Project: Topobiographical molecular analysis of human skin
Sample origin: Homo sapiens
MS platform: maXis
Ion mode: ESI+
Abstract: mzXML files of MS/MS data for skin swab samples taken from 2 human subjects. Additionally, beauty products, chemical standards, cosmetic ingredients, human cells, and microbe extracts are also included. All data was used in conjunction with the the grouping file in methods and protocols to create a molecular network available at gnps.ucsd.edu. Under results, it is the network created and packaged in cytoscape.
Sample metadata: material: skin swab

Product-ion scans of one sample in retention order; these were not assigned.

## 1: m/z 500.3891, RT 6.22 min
89.063 4
100.993 4
121.014 4
133.085 8
177.112 8
213.107 4
221.133 6
265.195 5
276.161 5
342.210 4
406.243 13
414.762 12
417.742 5
483.333 6
491.848 100
492.348 39
492.851 17
493.348 8
494.327 40
494.828 24
495.328 7
498.395 8

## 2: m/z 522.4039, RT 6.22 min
133.086 19
135.083 15
155.183 16
184.059 16
205.138 15
209.115 14
295.232 23
295.694 15
350.762 16
419.235 15
472.359 15
480.296 15
487.339 14
494.340 14
513.860 100
514.365 41
514.861 25
516.341 20
516.849 34
517.335 25
519.322 17
520.320 14

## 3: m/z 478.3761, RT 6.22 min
87.038 9
117.089 15
166.087 9
199.130 9
232.125 8
254.140 8
265.186 9
283.267 8
306.737 10
317.700 9
371.276 10
375.248 9
392.752 10
395.223 14
425.808 9
469.271 10
469.836 100
470.339 73
470.839 35
471.345 13
472.315 86
472.814 30

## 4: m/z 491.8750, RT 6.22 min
133.085 87
153.095 45
191.106 55
199.123 100
199.201 43
221.138 77
227.194 45
232.132 47
243.147 81
243.238 55
284.718 70
306.737 49
331.222 43
337.197 60
406.250 64
406.748 55
415.259 53
417.248 51
458.280 43
481.799 43
483.338 79
488.819 81

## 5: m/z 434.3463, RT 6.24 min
133.086 22
177.117 12
199.201 13
221.130 10
254.139 11
276.151 8
306.737 11
333.185 14
340.706 8
348.717 18
349.221 9
351.199 16
393.160 12
411.177 9
417.298 12
425.807 94
426.308 39
426.811 25
427.303 8
428.288 100
428.788 55
429.294 18

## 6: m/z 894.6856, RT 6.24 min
106.053 83
109.105 80
133.085 73
142.944 67
177.113 70
208.104 67
239.025 87
283.171 87
399.171 83
445.290 67
471.224 67
479.250 70
493.288 67
505.144 67
570.128 73
585.362 67
652.136 73
680.349 67
712.365 93
864.981 77
878.629 100
892.516 70

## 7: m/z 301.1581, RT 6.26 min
106.037 68
163.141 68
165.130 100
217.887 79
239.237 68
245.077 75
258.255 57
280.864 71
281.107 79
285.276 50
299.351 68

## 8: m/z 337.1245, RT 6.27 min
131.006 70
146.092 58
150.977 51
151.104 54
169.000 49
189.126 58
225.110 44
242.216 42
257.118 56
291.130 44
316.148 81
319.162 63
319.201 49
326.197 60
328.139 49
335.119 100
335.148 51
335.265 47

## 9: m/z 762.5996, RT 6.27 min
107.086 24
133.086 42
141.110 24
177.112 66
184.107 23
189.115 26
198.030 24
221.138 24
239.148 38
243.227 73
257.137 24
283.255 24
287.258 61
331.287 33
333.212 24
371.228 32
383.184 25
745.532 100
746.547 43
747.527 28
758.463 35
760.556 25

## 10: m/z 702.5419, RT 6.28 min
109.101 7
133.085 11
177.113 7
221.139 6
227.200 100
228.204 15
243.229 7
365.137 7
685.479 12
686.475 8
699.427 6

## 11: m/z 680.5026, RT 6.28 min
97.065 12
123.118 15
143.104 11
156.125 11
157.098 13
198.013 11
227.199 39
239.135 14
261.151 11
275.151 14
303.226 12
337.105 21
338.107 14
365.134 100
366.136 14
393.725 13
395.269 12
440.307 14
477.328 12
660.386 12
660.478 12
678.450 13

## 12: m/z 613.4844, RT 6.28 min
133.085 32
146.106 7
177.112 32
221.140 29
227.201 100
228.205 16
243.233 10
287.256 25
301.148 12
333.146 7
335.128 9
337.101 62
338.106 17
359.275 10
370.216 7
382.194 15
437.202 15
454.199 7
459.276 25
592.331 8
597.422 50
598.426 26

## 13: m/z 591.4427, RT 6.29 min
149.025 26
151.148 22
173.109 23
221.133 26
243.227 25
254.099 22
265.139 22
271.917 22
279.157 34
294.022 23
297.237 22
315.189 25
317.115 24
338.253 23
416.310 25
476.131 25
497.266 23
520.301 23
571.430 29
588.363 23
588.458 100
589.455 40

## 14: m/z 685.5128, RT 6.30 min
133.086 7
177.113 8
227.201 100
228.203 18
265.166 9
315.255 6
359.275 7
360.277 4
403.297 6
491.365 4

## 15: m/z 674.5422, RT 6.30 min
131.077 24
137.067 23
177.114 35
193.001 25
199.211 21
221.141 35
244.233 22
254.143 25
302.154 21
309.183 34
337.102 22
340.697 24
365.137 50
372.173 21
467.317 29
503.320 22
615.368 22
651.557 22
657.479 100
658.485 27
672.309 23
672.474 28

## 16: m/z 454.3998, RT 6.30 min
133.085 23
177.112 12
178.118 4
221.135 7
243.231 10
283.175 27
287.259 7
318.188 7
332.294 4
349.294 8
393.321 8
437.347 100
438.349 15
439.353 4

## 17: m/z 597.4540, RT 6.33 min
133.085 4
227.200 100
228.203 16

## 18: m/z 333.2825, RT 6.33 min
133.085 4
149.059 13
150.064 4
227.200 100
228.204 14

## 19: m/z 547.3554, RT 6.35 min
111.076 59
149.053 54
163.075 49
177.115 49
190.049 44
207.050 51
232.059 49
233.072 44
235.134 51
256.867 49
264.141 59
269.092 49
283.168 49
321.120 46
403.242 51
458.391 49
474.774 51
475.280 54
487.292 56
503.295 97
513.377 49
545.340 100

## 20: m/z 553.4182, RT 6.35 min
133.085 8
177.109 6
227.200 100
228.203 26

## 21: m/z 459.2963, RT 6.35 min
131.822 48
134.066 42
149.131 44
193.103 46
245.228 65
266.275 44
274.167 44
278.105 42
285.142 50
315.181 40
316.175 44
377.199 75
386.181 29
386.222 40
409.192 46
420.176 40
433.231 48
434.084 44
457.274 100

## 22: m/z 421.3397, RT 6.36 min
227.201 100
228.205 15
341.267 18

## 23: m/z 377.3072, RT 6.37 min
106.039 8
111.079 9
125.094 9
134.096 7
177.087 11
206.127 8
217.108 8
227.200 100
228.203 18
239.148 8
336.005 7
357.283 8
375.252 10

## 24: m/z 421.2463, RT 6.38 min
84.965 7
105.071 7
133.087 7
141.018 7
163.076 7
165.092 6
201.170 6
227.200 87
228.206 10
228.235 7
231.130 8
239.124 7
277.145 7
283.231 6
285.115 6
291.200 6
341.193 7
341.267 100
342.267 22
356.175 7
380.163 8
419.271 9

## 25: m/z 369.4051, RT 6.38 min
179.969 35
195.098 35
227.132 64
277.863 35
324.326 100
325.325 55
327.199 58
341.975 69
345.199 36
367.145 25

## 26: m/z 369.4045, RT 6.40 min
113.093 21
121.064 21
159.128 24
171.119 20
193.070 21
268.270 23
313.173 20
323.149 25
324.324 100
325.326 81
327.204 39
327.250 20
345.219 60
367.146 42
367.273 25

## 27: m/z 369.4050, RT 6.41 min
137.131 27
163.065 27
199.041 25
213.101 25
219.104 27
227.122 24
228.130 29
267.171 28
268.264 61
280.235 28
288.077 25
289.259 27
312.256 25
324.325 100
325.333 33
327.201 32
331.020 27
333.147 25
348.242 28
350.316 28
367.137 37
367.212 25

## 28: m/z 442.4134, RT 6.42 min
91.056 13
95.086 15
99.048 16
115.083 17
133.085 37
160.108 23
195.125 26
196.135 15
257.252 14
282.008 15
290.169 17
309.278 100
310.277 31
319.295 16
323.160 15
361.784 14
363.311 65
364.312 26
367.787 15
381.156 20
402.181 15
405.297 14

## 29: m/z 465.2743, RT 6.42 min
100.967 10
105.032 8
136.975 8
166.097 8
187.109 8
205.160 9
208.807 10
227.202 22
229.947 9
249.185 9
297.202 9
300.205 8
365.309 6
370.160 6
385.291 100
386.290 23
387.296 8
393.181 11
444.150 8
463.303 13

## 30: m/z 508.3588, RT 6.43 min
95.088 6
98.973 5
105.071 6
107.088 9
109.099 7
129.081 7
133.087 6
164.129 8
227.198 11
244.081 10
245.144 6
283.071 6
291.947 6
309.280 100
310.283 26
311.292 6
385.289 6
423.766 9
428.375 19
439.378 6
451.352 6
493.337 7

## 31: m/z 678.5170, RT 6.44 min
118.077 16
195.084 22
213.226 19
246.973 18
268.235 19
271.173 18
282.250 23
291.234 24
337.107 60
338.112 21
365.039 16
365.133 100
369.166 22
371.196 16
415.211 16
432.301 17
593.345 18
635.388 20
639.451 16
654.458 17
661.445 49
662.447 22

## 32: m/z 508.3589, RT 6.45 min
91.058 7
109.101 9
123.118 7
124.080 6
127.074 6
133.084 10
149.132 6
177.115 6
221.148 7
227.199 14
238.107 6
244.084 14
265.824 6
287.143 6
309.277 100
310.282 18
314.802 7
405.397 7
428.374 23
462.153 6
463.153 6
467.304 7

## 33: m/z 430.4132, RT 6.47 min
220.212 4
309.279 5
311.295 100
312.296 22
428.369 5

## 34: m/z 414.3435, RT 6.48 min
95.087 10
116.059 8
121.066 16
122.070 8
127.143 9
133.086 13
135.069 8
141.054 8
162.137 8
163.076 21
165.051 8
166.095 8
177.106 9
177.131 9
183.103 8
209.111 14
247.212 15
271.153 100
272.158 24
287.186 9
369.160 12
397.293 41

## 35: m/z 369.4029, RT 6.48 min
111.116 23
121.064 18
133.086 18
134.045 17
139.075 35
145.931 19
145.960 19
153.132 18
165.091 26
166.092 24
200.995 18
209.116 17
227.128 100
228.133 33
230.158 19
266.148 20
324.321 50
348.201 23
351.161 19
355.072 26
367.138 25
367.208 23

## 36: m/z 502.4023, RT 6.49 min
107.049 10
121.064 13
127.146 9
133.086 18
147.084 9
165.092 24
177.111 13
199.098 10
209.116 13
211.135 8
240.121 8
243.153 9
272.160 8
291.228 26
314.332 9
334.370 8
359.209 77
360.210 12
375.703 10
485.348 100
486.349 43
487.345 9

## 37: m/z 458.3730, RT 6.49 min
91.052 14
121.068 16
133.086 28
134.098 9
141.094 8
161.113 9
165.013 10
165.095 18
177.110 8
199.151 9
209.122 20
227.127 11
234.044 8
315.179 100
316.183 33
316.228 9
369.159 11
388.182 9
397.288 12
441.321 71
442.329 20
443.327 21

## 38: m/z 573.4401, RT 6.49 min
102.065 36
111.116 31
133.085 95
155.109 28
200.162 37
254.135 28
269.249 29
290.228 28
337.102 64
373.229 28
377.222 33
383.239 50
413.192 29
427.273 46
480.795 45
551.288 31
564.893 100
565.397 80
565.892 44
567.370 31
570.432 44
571.399 45

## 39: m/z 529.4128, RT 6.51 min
133.085 32
213.223 12
227.201 15
254.137 14
295.692 15
318.207 10
411.301 11
439.251 10
509.353 11
517.299 10
520.869 77
521.369 100
521.872 20
522.379 11
522.862 13
523.351 68
523.845 23
526.420 23
527.335 11
527.374 12
527.419 17
527.878 13

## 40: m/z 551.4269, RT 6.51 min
102.065 34
115.074 30
117.096 29
146.090 29
169.194 34
185.134 29
220.971 30
227.194 29
233.081 30
287.156 29
304.145 29
333.207 36
337.104 48
401.181 30
404.229 31
505.859 35
509.313 35
542.886 53
543.388 75
545.364 100
546.367 30
549.886 79

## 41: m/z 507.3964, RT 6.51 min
102.064 6
120.082 6
133.086 6
257.248 8
287.183 6
309.276 11
333.188 6
384.240 6
407.335 18
414.768 11
415.266 9
424.363 15
425.364 8
429.319 100
430.319 25
498.857 56
499.357 41
499.854 17
500.371 10
501.330 20
501.842 12
502.336 6

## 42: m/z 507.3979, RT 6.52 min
133.086 15
177.113 5
210.118 7
240.118 6
253.219 5
258.251 5
265.170 5
298.165 6
407.336 6
408.338 4
417.240 5
424.363 16
425.367 7
429.318 100
430.318 25
454.824 5
498.858 36
499.356 27
499.860 8
500.356 8
501.338 14
501.836 7

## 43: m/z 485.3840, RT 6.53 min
117.090 6
133.086 14
155.099 10
221.135 8
339.725 6
384.237 7
384.741 8
392.746 13
395.224 7
407.335 30
408.339 8
466.376 6
468.328 8
475.855 6
476.842 100
477.344 63
477.849 17
479.321 33
479.824 14
482.404 9
483.406 9
483.852 16

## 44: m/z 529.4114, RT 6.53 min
125.096 34
131.081 31
133.088 45
184.213 29
227.120 35
227.208 61
228.201 52
229.104 33
248.053 31
292.229 29
295.688 31
380.205 35
411.313 53
412.309 45
428.259 31
445.284 31
494.300 30
520.867 100
521.373 54
525.295 43
526.434 51
526.692 31

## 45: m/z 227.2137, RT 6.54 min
95.085 15
97.064 22
97.101 13
107.086 23
109.101 42
111.081 19
111.118 22
113.096 10
121.102 31
125.096 27
125.133 12
135.116 48
136.120 12
139.111 46
149.132 52
153.128 36
163.939 10
171.139 11
191.179 100
192.184 22
209.190 51
210.191 11

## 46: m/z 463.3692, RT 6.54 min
124.081 9
133.086 14
177.109 7
253.216 6
289.153 10
301.272 5
313.744 7
370.736 12
371.238 7
371.745 8
373.218 7
374.217 8
437.236 6
446.317 9
447.321 6
454.829 100
455.331 38
455.833 18
456.828 7
457.307 32
457.810 21
461.287 7

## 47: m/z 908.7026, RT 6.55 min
95.053 53
113.057 43
195.117 45
260.942 45
271.160 49
290.139 55
298.121 45
301.273 57
302.273 57
308.264 49
349.156 45
454.330 45
465.154 47
576.302 43
581.300 43
587.365 45
726.883 51
729.410 47
891.623 91
892.618 100
901.118 57
903.603 57

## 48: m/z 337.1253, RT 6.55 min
149.131 40
160.088 40
163.144 40
177.025 40
199.140 44
263.234 100
275.212 42
319.286 46

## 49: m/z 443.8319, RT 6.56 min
133.085 15
188.103 14
188.141 11
210.115 12
221.136 24
232.130 15
243.154 15
261.206 12
272.202 12
301.276 13
309.281 13
348.724 12
351.200 17
424.798 12
432.816 73
433.318 74
433.819 35
435.295 100
435.794 57
436.295 30
441.328 57
441.831 32

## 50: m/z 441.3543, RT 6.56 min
133.086 11
134.089 13
169.194 11
177.114 13
254.142 21
257.248 10
261.209 9
277.091 10
295.695 12
340.208 22
340.713 12
348.722 18
351.201 9
351.709 10
421.352 13
422.350 12
424.309 11
432.818 100
433.317 74
433.813 29
435.294 64
435.797 20

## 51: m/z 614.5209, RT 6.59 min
133.085 79
134.096 30
135.048 42
139.070 32
144.078 34
145.020 37
147.120 31
152.083 35
183.215 37
209.118 35
228.220 32
230.155 31
287.183 35
323.703 34
337.101 52
375.213 31
415.259 49
451.749 31
499.376 31
567.795 35
597.455 100
611.436 34

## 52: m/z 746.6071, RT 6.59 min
100.993 47
120.082 43
133.087 67
177.112 51
181.198 39
205.143 45
219.134 41
221.143 41
265.177 49
359.311 49
408.939 41
443.296 45
483.365 53
548.351 47
577.314 41
613.293 43
641.495 59
716.431 41
729.529 94
730.551 100
731.536 47
731.930 53

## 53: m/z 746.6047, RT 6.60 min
177.110 73
221.139 38
250.077 40
269.244 65
315.288 44
323.195 40
337.219 40
373.398 40
395.241 42
404.849 40
481.311 42
513.332 44
533.733 50
548.342 44
585.251 40
623.344 48
661.731 50
691.460 48
729.536 100
730.518 62
742.906 40
744.547 58

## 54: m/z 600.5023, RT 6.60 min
133.088 35
166.091 23
169.197 30
177.112 30
227.230 25
254.140 25
296.188 27
298.729 24
321.250 21
365.132 28
371.222 32
415.255 47
416.253 29
503.818 21
517.378 89
518.370 64
539.409 30
566.062 21
583.445 100
584.452 38
585.442 37
593.916 53

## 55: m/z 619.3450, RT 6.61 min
99.113 58
142.941 84
146.114 61
174.159 55
179.180 58
191.103 58
201.128 55
217.093 55
227.115 55
236.888 66
240.096 61
243.120 87
245.128 58
287.146 92
337.111 100
371.230 63
499.363 74
515.360 84
539.416 71
591.835 74
615.496 68
617.377 84

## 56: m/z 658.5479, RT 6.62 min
133.085 21
146.092 12
190.120 12
196.088 14
197.136 13
233.064 19
242.214 23
265.164 19
281.244 13
292.678 13
315.287 16
357.181 13
367.707 13
459.278 24
543.378 24
553.436 16
561.395 51
592.136 13
597.455 13
623.473 13
641.481 100
642.484 32

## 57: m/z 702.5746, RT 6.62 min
105.071 27
133.085 24
137.061 20
150.060 20
177.111 20
221.139 23
248.025 26
261.174 23
270.705 29
283.161 28
283.260 33
315.288 26
321.172 21
337.106 21
365.140 38
438.811 23
504.291 26
529.132 22
605.406 39
685.513 100
686.507 52
694.376 23

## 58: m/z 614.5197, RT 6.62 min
133.087 37
164.085 22
177.114 38
243.122 27
251.059 21
263.155 27
291.176 24
316.295 21
337.099 30
342.251 21
371.229 32
378.320 21
397.248 27
415.258 37
437.218 22
494.300 22
499.152 23
582.874 27
597.459 100
598.459 54
611.739 24
612.485 27

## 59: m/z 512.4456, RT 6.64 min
133.086 22
169.194 9
177.112 18
199.130 11
221.141 19
227.198 6
240.155 6
243.151 14
257.246 13
295.687 7
301.271 12
302.279 6
327.202 35
328.206 12
406.253 17
414.761 6
451.368 7
495.390 100
496.391 21
497.392 12
505.865 6
506.369 12

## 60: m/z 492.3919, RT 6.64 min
133.086 31
169.197 10
177.110 13
188.105 10
194.141 10
221.136 19
232.181 10
254.143 10
276.212 10
287.174 12
327.204 10
328.208 9
348.721 10
392.752 24
394.752 10
395.225 16
483.849 100
484.350 59
484.857 12
485.351 15
486.329 28
486.834 20

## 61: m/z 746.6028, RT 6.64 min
110.031 28
127.117 33
133.085 49
134.087 48
177.110 52
190.120 32
199.126 31
221.131 47
243.157 56
268.104 31
271.264 60
321.215 29
337.274 29
354.238 29
406.222 29
624.585 31
643.392 31
649.456 33
650.448 52
699.735 29
729.545 100
730.545 51

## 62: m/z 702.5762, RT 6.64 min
133.086 17
153.085 14
175.134 15
177.108 16
178.117 13
190.916 13
193.101 13
239.141 13
278.092 13
307.263 27
315.295 14
316.291 21
339.256 14
369.184 13
435.320 14
501.589 20
518.720 13
587.407 20
605.421 100
606.429 36
607.428 19
685.507 55

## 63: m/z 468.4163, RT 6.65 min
133.086 23
177.112 27
195.123 4
213.220 4
221.139 8
239.150 6
257.248 17
265.162 10
283.176 35
284.180 5
301.272 7
362.219 9
451.362 100
452.368 29
453.368 6
